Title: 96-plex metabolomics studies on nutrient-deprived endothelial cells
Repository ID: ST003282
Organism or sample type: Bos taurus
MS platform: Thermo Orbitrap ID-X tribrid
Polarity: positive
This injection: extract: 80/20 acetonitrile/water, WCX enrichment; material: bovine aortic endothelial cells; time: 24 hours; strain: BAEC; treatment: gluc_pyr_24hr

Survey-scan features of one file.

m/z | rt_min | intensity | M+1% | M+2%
248.257 | 8.02 | 5.7e5 | - | -
245.296 | 8.04 | 5.2e5 | - | -
251.273 | 8.04 | 2.4e5 | - | -
244.291 | 8.04 | 1.6e5 | - | -
211.235 | 8.04 | 2.9e5 | - | -
210.234 | 8.04 | 2.7e5 | - | -
210.228 | 8.04 | 1.5e5 | - | -
213.251 | 8.04 | 1.3e5 | - | -
250.248 | 8.06 | 6.0e5 | - | -
250.260 | 8.06 | 1.3e5 | - | -
214.245 | 8.06 | 9.5e5 | - | -
209.228 | 8.06 | 2.9e5 | - | -
207.213 | 8.06 | 2.7e5 | - | -
209.219 | 8.06 | 1.6e5 | - | -
246.283 | 8.08 | 6.2e5 | - | -
247.274 | 8.08 | 2.8e5 | - | -
242.300 | 8.08 | 2.2e5 | - | -
242.240 | 8.08 | 1.3e5 | - | -
213.126 | 8.08 | 5.9e5 | - | -
208.215 | 8.08 | 2.4e5 | - | -
208.213 | 8.08 | 1.2e5 | - | -
246.238 | 8.09 | 6.2e5 | - | -
244.211 | 8.09 | 1.2e5 | - | -
249.251 | 8.11 | 1.4e5 | - | -
215.246 | 8.11 | 5.2e5 | 11 | -
213.253 | 8.11 | 1.2e5 | - | -
245.304 | 8.13 | 3.3e5 | - | -
215.248 | 8.13 | 8.7e5 | - | -
208.234 | 8.13 | 1.1e5 | - | -
246.087 | 8.15 | 1.5e5 | - | -
211.250 | 8.15 | 7.3e5 | - | -
216.273 | 8.15 | 1.7e5 | - | -
209.223 | 8.15 | 1.2e5 | - | -
241.237 | 8.16 | 1.9e5 | - | -
209.220 | 8.16 | 2.9e5 | - | -
211.227 | 8.16 | 1.8e5 | - | -
248.295 | 8.18 | 1.0e6 | - | -
245.259 | 8.18 | 5.7e5 | - | -
249.301 | 8.18 | 4.3e5 | - | -
244.255 | 8.18 | 3.0e5 | - | -
251.310 | 8.18 | 1.7e5 | - | -
244.252 | 8.18 | 1.4e5 | - | -
250.203 | 8.18 | 1.1e5 | - | -
209.228 | 8.18 | 6.6e5 | - | -
210.234 | 8.18 | 5.2e5 | - | -
208.214 | 8.18 | 3.1e5 | - | -
216.221 | 8.18 | 2.1e5 | 25 | -
250.268 | 8.21 | 1.0e6 | - | -
243.255 | 8.21 | 4.9e5 | - | -
244.277 | 8.21 | 4.1e5 | - | -
244.268 | 8.21 | 3.5e5 | - | -
244.282 | 8.21 | 3.5e5 | - | -
243.249 | 8.21 | 2.6e5 | - | -
243.261 | 8.21 | 2.0e5 | - | -
245.277 | 8.21 | 1.5e5 | - | -
215.214 | 8.21 | 5.3e5 | - | -
209.130 | 8.21 | 2.3e5 | - | -
214.260 | 8.21 | 1.8e5 | - | -
212.121 | 8.21 | 1.5e5 | - | -
292.294 | 8.22 | 2.8e5 | 15 | 11
297.293 | 8.22 | 2.0e5 | - | -
296.349 | 8.22 | 1.1e5 | - | -
240.246 | 8.23 | 5.7e5 | - | -
241.246 | 8.23 | 4.4e5 | - | -
241.258 | 8.23 | 3.6e5 | - | -
246.265 | 8.23 | 2.8e5 | - | -
241.264 | 8.23 | 1.4e5 | - | -
250.311 | 8.23 | 1.4e5 | - | -
244.262 | 8.23 | 1.2e5 | - | -
243.246 | 8.23 | 1.1e5 | - | -
209.234 | 8.23 | 3.2e5 | - | -
208.216 | 8.23 | 3.1e5 | - | -
213.202 | 8.23 | 2.7e5 | 24 | 27
213.253 | 8.23 | 2.4e5 | - | -
207.204 | 8.23 | 2.4e5 | - | -
211.235 | 8.23 | 2.3e5 | - | -
208.220 | 8.23 | 2.0e5 | - | -
212.259 | 8.23 | 1.3e5 | - | -
216.233 | 8.23 | 1.2e5 | - | -
212.247 | 8.23 | 1.1e5 | - | -
296.287 | 8.24 | 2.2e5 | - | -
241.243 | 8.26 | 3.9e5 | - | -
244.256 | 8.26 | 3.3e5 | - | -
247.287 | 8.26 | 2.3e5 | - | -
245.280 | 8.26 | 1.4e5 | - | -
209.211 | 8.26 | 2.4e5 | - | -
212.238 | 8.26 | 2.1e5 | - | -
211.227 | 8.26 | 2.0e5 | - | -
212.235 | 8.26 | 1.6e5 | - | -
296.248 | 8.27 | 3.6e5 | - | -
300.273 | 8.27 | 2.7e5 | - | -
299.306 | 8.27 | 1.5e5 | - | -
299.347 | 8.27 | 1.3e5 | - | -
242.249 | 8.29 | 1.0e6 | 28 | -
245.259 | 8.29 | 6.8e5 | - | -
240.249 | 8.29 | 5.4e5 | - | -
241.252 | 8.29 | 5.1e5 | - | -
244.277 | 8.29 | 4.8e5 | - | -
243.261 | 8.29 | 3.3e5 | - | -
241.249 | 8.29 | 2.7e5 | - | -
249.213 | 8.29 | 2.3e5 | - | -
216.263 | 8.29 | 5.4e5 | - | -
211.218 | 8.29 | 4.1e5 | - | -
212.241 | 8.29 | 3.6e5 | - | -
211.229 | 8.29 | 3.5e5 | - | -
212.196 | 8.29 | 2.5e5 | - | -
209.205 | 8.29 | 2.5e5 | - | -
213.271 | 8.29 | 2.4e5 | - | -
213.245 | 8.29 | 1.8e5 | - | -
296.328 | 8.29 | 2.1e5 | - | -
300.291 | 8.29 | 1.3e5 | - | -
299.131 | 8.29 | 1.3e5 | - | -
251.311 | 8.31 | 5.0e5 | - | -
251.302 | 8.31 | 4.0e5 | - | -
249.305 | 8.31 | 2.4e5 | - | -
245.262 | 8.31 | 1.9e5 | - | -
209.224 | 8.31 | 6.2e5 | - | -
211.236 | 8.31 | 3.1e5 | - | -
215.274 | 8.31 | 3.1e5 | - | -
212.233 | 8.31 | 2.9e5 | - | -
208.220 | 8.31 | 2.7e5 | - | -
216.252 | 8.31 | 1.8e5 | - | -
209.216 | 8.31 | 1.4e5 | - | -
210.238 | 8.31 | 1.4e5 | - | -
293.331 | 8.32 | 6.5e5 | - | -
295.348 | 8.32 | 5.0e5 | - | -
297.293 | 8.32 | 4.0e5 | - | -
292.326 | 8.32 | 2.2e5 | - | -
242.250 | 8.34 | 9.3e5 | - | -
249.295 | 8.34 | 4.1e5 | - | -
249.293 | 8.34 | 4.0e5 | - | -
248.286 | 8.34 | 3.1e5 | - | -
244.259 | 8.34 | 2.5e5 | - | -
246.271 | 8.34 | 1.9e5 | - | -
248.305 | 8.34 | 1.7e5 | - | -
216.281 | 8.34 | 6.2e5 | - | -
212.254 | 8.34 | 3.2e5 | - | -
208.220 | 8.34 | 3.0e5 | - | -
214.269 | 8.34 | 1.9e5 | - | -
212.245 | 8.34 | 1.7e5 | - | -
208.202 | 8.34 | 1.5e5 | - | -
302.229 | 8.35 | 5.2e5 | - | -
299.263 | 8.35 | 1.3e5 | - | -
300.267 | 8.35 | 1.2e5 | - | -
249.298 | 8.36 | 5.0e5 | - | -
251.305 | 8.36 | 3.2e5 | - | -
214.263 | 8.36 | 1.0e6 | - | -
215.260 | 8.36 | 6.2e5 | - | -
212.257 | 8.36 | 5.1e5 | - | -
212.241 | 8.36 | 4.9e5 | - | -
215.276 | 8.36 | 4.4e5 | - | -
214.257 | 8.36 | 3.3e5 | - | -
213.254 | 8.36 | 2.9e5 | - | -
214.277 | 8.36 | 1.6e5 | - | -
210.225 | 8.36 | 1.4e5 | - | -
212.265 | 8.36 | 1.2e5 | - | -
210.214 | 8.36 | 1.1e5 | - | -
301.226 | 8.37 | 6.9e5 | - | -
302.231 | 8.37 | 6.0e5 | - | -
295.343 | 8.37 | 5.3e5 | - | -
300.219 | 8.37 | 4.9e5 | - | -
301.223 | 8.37 | 4.6e5 | - | -
295.349 | 8.37 | 4.0e5 | - | -
292.328 | 8.37 | 1.6e5 | - | -
301.289 | 8.37 | 1.6e5 | - | -
214.264 | 8.39 | 8.7e5 | - | -
217.269 | 8.39 | 7.6e5 | - | -
215.278 | 8.39 | 6.8e5 | - | -
209.224 | 8.39 | 6.6e5 | - | -
217.272 | 8.39 | 5.5e5 | - | -
217.291 | 8.39 | 5.4e5 | - | -
217.276 | 8.39 | 3.8e5 | - | -
213.266 | 8.39 | 2.5e5 | - | -
210.234 | 8.39 | 2.2e5 | - | -
211.259 | 8.39 | 2.0e5 | - | -
217.285 | 8.39 | 1.6e5 | - | -
217.288 | 8.39 | 1.6e5 | - | -
301.228 | 8.40 | 1.8e5 | - | -
216.275 | 8.42 | 8.9e5 | - | -
211.230 | 8.42 | 4.8e5 | - | -
211.236 | 8.42 | 2.8e5 | - | -
217.297 | 8.42 | 2.1e5 | - | -
214.278 | 8.42 | 1.8e5 | - | -
211.223 | 8.42 | 1.8e5 | - | -
209.247 | 8.42 | 1.1e5 | - | -
298.299 | 8.42 | 3.0e5 | - | -
302.358 | 8.42 | 2.2e5 | - | -
297.333 | 8.42 | 1.4e5 | - | -
298.270 | 8.42 | 1.3e5 | - | -
215.261 | 8.44 | 1.9e5 | - | -
210.211 | 8.44 | 1.4e5 | - | -
301.331 | 8.44 | 2.0e5 | - | -
294.296 | 8.44 | 1.4e5 | - | -
300.291 | 8.44 | 1.4e5 | - | -
216.141 | 8.46 | 4.2e5 | - | -
210.230 | 8.46 | 1.4e5 | - | -
299.319 | 8.46 | 1.9e5 | - | -
298.271 | 8.46 | 1.6e5 | 30 | -
214.237 | 8.48 | 4.1e5 | - | -
210.224 | 8.48 | 3.1e5 | - | -
215.215 | 8.48 | 1.5e5 | - | -
302.368 | 8.48 | 4.8e5 | - | -
294.312 | 8.48 | 2.3e5 | - | -
293.307 | 8.48 | 1.7e5 | - | -
209.224 | 8.49 | 4.5e5 | - | -
211.237 | 8.49 | 2.5e5 | - | -
299.305 | 8.49 | 2.1e5 | - | -
216.255 | 8.51 | 5.4e5 | - | -
211.217 | 8.51 | 3.0e5 | 21 | 19
208.220 | 8.51 | 2.2e5 | - | -
211.199 | 8.51 | 2.0e5 | - | -
211.223 | 8.51 | 1.5e5 | - | -
209.218 | 8.51 | 1.2e5 | - | -
300.309 | 8.51 | 3.6e5 | - | -
300.325 | 8.51 | 3.2e5 | - | -
292.324 | 8.51 | 2.3e5 | - | -
299.346 | 8.51 | 2.2e5 | - | -
216.276 | 8.53 | 5.9e5 | - | -
210.224 | 8.53 | 2.9e5 | - | -
210.206 | 8.53 | 1.5e5 | - | -
212.116 | 8.55 | 9.0e5 | - | -
216.222 | 8.55 | 6.6e5 | - | -
213.263 | 8.55 | 5.8e5 | - | -
215.218 | 8.55 | 1.6e5 | - | -
216.281 | 8.55 | 1.5e5 | - | -
293.330 | 8.55 | 5.4e5 | - | -
301.331 | 8.55 | 3.9e5 | - | -
295.343 | 8.55 | 3.9e5 | - | -
295.349 | 8.55 | 3.3e5 | - | -
301.362 | 8.55 | 1.6e5 | - | -
212.230 | 8.56 | 3.3e5 | - | -
211.237 | 8.56 | 2.0e5 | - | -
207.204 | 8.56 | 1.8e5 | - | -
213.212 | 8.56 | 1.2e5 | - | -
302.358 | 8.56 | 4.8e5 | - | -
297.293 | 8.56 | 4.7e5 | - | -
292.294 | 8.56 | 3.8e5 | - | -
294.312 | 8.56 | 3.7e5 | 26 | 28
296.328 | 8.56 | 3.3e5 | - | -
298.340 | 8.56 | 3.1e5 | 17 | 23
298.338 | 8.56 | 3.1e5 | 18 | 23
297.334 | 8.56 | 2.5e5 | - | -
301.352 | 8.56 | 2.3e5 | - | -
294.293 | 8.56 | 2.0e5 | 23 | -
299.305 | 8.56 | 1.7e5 | - | -
300.350 | 8.56 | 1.4e5 | - | -
295.312 | 8.56 | 1.4e5 | - | -
295.305 | 8.56 | 1.3e5 | - | -
299.328 | 8.56 | 1.2e5 | - | -
298.213 | 8.56 | 1.2e5 | - | -
294.302 | 8.56 | 1.1e5 | - | -
215.284 | 8.58 | 5.5e5 | - | -
217.228 | 8.58 | 4.6e5 | - | -
210.224 | 8.58 | 2.3e5 | - | -
213.236 | 8.58 | 2.1e5 | - | -
208.201 | 8.58 | 1.8e5 | - | -
296.309 | 8.58 | 5.2e5 | - | -
300.325 | 8.58 | 3.5e5 | - | -
299.347 | 8.58 | 2.1e5 | - | -
302.338 | 8.58 | 1.9e5 | - | -
300.273 | 8.58 | 1.8e5 | - | -
214.226 | 8.60 | 5.7e5 | - | -
212.205 | 8.60 | 4.3e5 | - | -
217.236 | 8.60 | 2.7e5 | - | -
293.336 | 8.60 | 8.5e5 | - | -
293.309 | 8.60 | 2.6e5 | 19 | 38
299.287 | 8.60 | 1.7e5 | - | -
300.247 | 8.60 | 1.4e5 | - | -
213.206 | 8.62 | 4.7e5 | - | -
211.199 | 8.62 | 4.2e5 | - | -
215.270 | 8.62 | 4.2e5 | - | -
211.207 | 8.62 | 3.3e5 | 20 | -
212.241 | 8.62 | 2.8e5 | - | -
214.264 | 8.62 | 2.3e5 | - | -
210.224 | 8.62 | 2.2e5 | - | -
212.235 | 8.62 | 1.3e5 | - | -
215.209 | 8.62 | 1.3e5 | - | -
211.214 | 8.62 | 1.3e5 | - | -
299.285 | 8.62 | 1.7e5 | - | -
293.300 | 8.62 | 1.5e5 | - | -
214.209 | 8.63 | 1.0e6 | 8 | -
216.266 | 8.63 | 7.2e5 | - | -
215.218 | 8.63 | 4.2e5 | - | -
210.228 | 8.63 | 1.8e5 | - | -
296.248 | 8.63 | 2.7e5 | - | -
299.319 | 8.63 | 2.4e5 | - | -
214.226 | 8.65 | 8.4e5 | 9 | 6
214.217 | 8.65 | 3.8e5 | - | -
208.201 | 8.65 | 2.9e5 | - | -
215.257 | 8.65 | 2.8e5 | - | -
212.223 | 8.65 | 2.7e5 | - | -
213.229 | 8.65 | 2.3e5 | - | -
212.196 | 8.65 | 1.5e5 | - | -
213.214 | 8.65 | 1.4e5 | - | -
297.355 | 8.65 | 2.0e5 | - | -
297.334 | 8.65 | 1.3e5 | - | -
207.210 | 8.67 | 7.6e5 | - | -
207.204 | 8.67 | 6.2e5 | - | -
210.211 | 8.67 | 5.3e5 | - | -
210.208 | 8.67 | 4.6e5 | - | -
213.227 | 8.67 | 3.7e5 | - | -
211.207 | 8.67 | 3.3e5 | - | -
209.223 | 8.67 | 3.2e5 | - | -
214.250 | 8.67 | 2.3e5 | - | -
212.220 | 8.67 | 2.1e5 | - | -
207.216 | 8.67 | 2.0e5 | - | -
209.202 | 8.67 | 1.6e5 | - | -
212.247 | 8.67 | 1.6e5 | - | -
211.232 | 8.67 | 1.5e5 | - | -
211.220 | 8.67 | 1.2e5 | - | -
292.325 | 8.67 | 2.4e5 | - | -
292.325 | 8.67 | 2.2e5 | - | -
300.273 | 8.67 | 2.1e5 | - | -
208.210 | 8.68 | 8.2e5 | - | -
212.203 | 8.68 | 4.9e5 | 21 | 24
213.244 | 8.68 | 4.7e5 | - | -
212.241 | 8.68 | 4.6e5 | - | -
211.186 | 8.68 | 2.2e5 | - | -
209.207 | 8.68 | 2.1e5 | - | -
212.235 | 8.68 | 2.1e5 | - | -
212.207 | 8.68 | 1.8e5 | - | -
211.241 | 8.68 | 1.5e5 | - | -
210.225 | 8.68 | 1.3e5 | - | -
209.228 | 8.68 | 1.2e5 | - | -
293.336 | 8.68 | 8.8e5 | - | -
293.331 | 8.68 | 6.1e5 | - | -
301.298 | 8.68 | 2.6e5 | - | -
301.289 | 8.68 | 2.1e5 | - | -
294.314 | 8.68 | 1.7e5 | - | -
295.287 | 8.68 | 1.3e5 | - | -
292.333 | 8.68 | 1.3e5 | - | -
209.219 | 8.70 | 3.4e5 | - | -
211.229 | 8.70 | 3.0e5 | 19 | -
214.123 | 8.70 | 2.5e5 | - | -
210.228 | 8.70 | 1.9e5 | - | -
211.247 | 8.70 | 1.8e5 | - | -
215.276 | 8.70 | 1.4e5 | - | -
214.272 | 8.70 | 1.2e5 | - | -
212.253 | 8.70 | 1.2e5 | - | -
298.271 | 8.70 | 2.5e5 | - | -
299.279 | 8.70 | 2.0e5 | - | -
296.292 | 8.70 | 1.7e5 | - | -
297.303 | 8.70 | 1.2e5 | - | -
213.254 | 8.72 | 5.2e5 | - | -
210.183 | 8.72 | 4.4e5 | - | -
215.257 | 8.72 | 4.3e5 | - | -
211.235 | 8.72 | 4.2e5 | - | -
208.226 | 8.72 | 3.1e5 | - | -
208.216 | 8.72 | 2.8e5 | - | -
212.247 | 8.72 | 1.7e5 | - | -
207.195 | 8.72 | 1.6e5 | - | -
216.278 | 8.72 | 1.5e5 | - | -
214.269 | 8.72 | 1.4e5 | - | -
212.262 | 8.72 | 1.4e5 | - | -
214.206 | 8.72 | 1.4e5 | - | -
211.229 | 8.74 | 3.8e5 | - | -
212.238 | 8.74 | 3.0e5 | - | -
214.257 | 8.74 | 2.1e5 | - | -
213.199 | 8.74 | 1.5e5 | - | -
213.266 | 8.74 | 1.3e5 | - | -
212.193 | 8.74 | 1.1e5 | - | -
210.250 | 8.74 | 1.1e5 | - | -
297.293 | 8.74 | 3.1e5 | - | -
297.356 | 8.74 | 1.8e5 | - | -
291.324 | 8.74 | 1.7e5 | - | -
297.304 | 8.74 | 1.2e5 | 18 | -
296.328 | 8.74 | 1.1e5 | - | -
209.232 | 8.75 | 3.0e5 | - | -
208.230 | 8.75 | 1.5e5 | - | -
211.253 | 8.75 | 1.1e5 | - | -
293.332 | 8.75 | 5.0e5 | - | -
295.289 | 8.75 | 1.3e5 | - | -
294.276 | 8.75 | 1.3e5 | - | -
209.214 | 8.77 | 7.8e5 | - | -
214.215 | 8.77 | 5.9e5 | - | -
211.199 | 8.77 | 5.2e5 | - | -
216.225 | 8.77 | 4.5e5 | - | -
213.212 | 8.77 | 4.3e5 | - | -
214.202 | 8.77 | 1.6e5 | - | -
299.280 | 8.77 | 6.8e5 | - | -
217.228 | 8.79 | 7.9e5 | - | -
211.229 | 8.79 | 1.9e5 | - | -
292.333 | 8.79 | 2.0e5 | - | -
302.326 | 8.79 | 1.3e5 | - | -
208.208 | 8.81 | 8.1e5 | - | -
215.221 | 8.81 | 5.2e5 | - | -
301.298 | 8.81 | 9.1e5 | 13 | -
301.290 | 8.81 | 8.6e5 | 3 | -
298.271 | 8.81 | 7.1e5 | - | -
297.265 | 8.81 | 5.5e5 | 7 | -
295.344 | 8.81 | 3.7e5 | - | -
298.362 | 8.81 | 1.7e5 | - | -
215.219 | 8.82 | 5.6e5 | - | -
211.186 | 8.82 | 3.6e5 | - | -
209.232 | 8.82 | 2.2e5 | - | -
212.194 | 8.82 | 2.0e5 | - | -
297.266 | 8.82 | 7.1e5 | 5 | -
302.296 | 8.82 | 3.9e5 | - | -
299.238 | 8.82 | 3.0e5 | - | -
301.248 | 8.82 | 2.8e5 | - | -
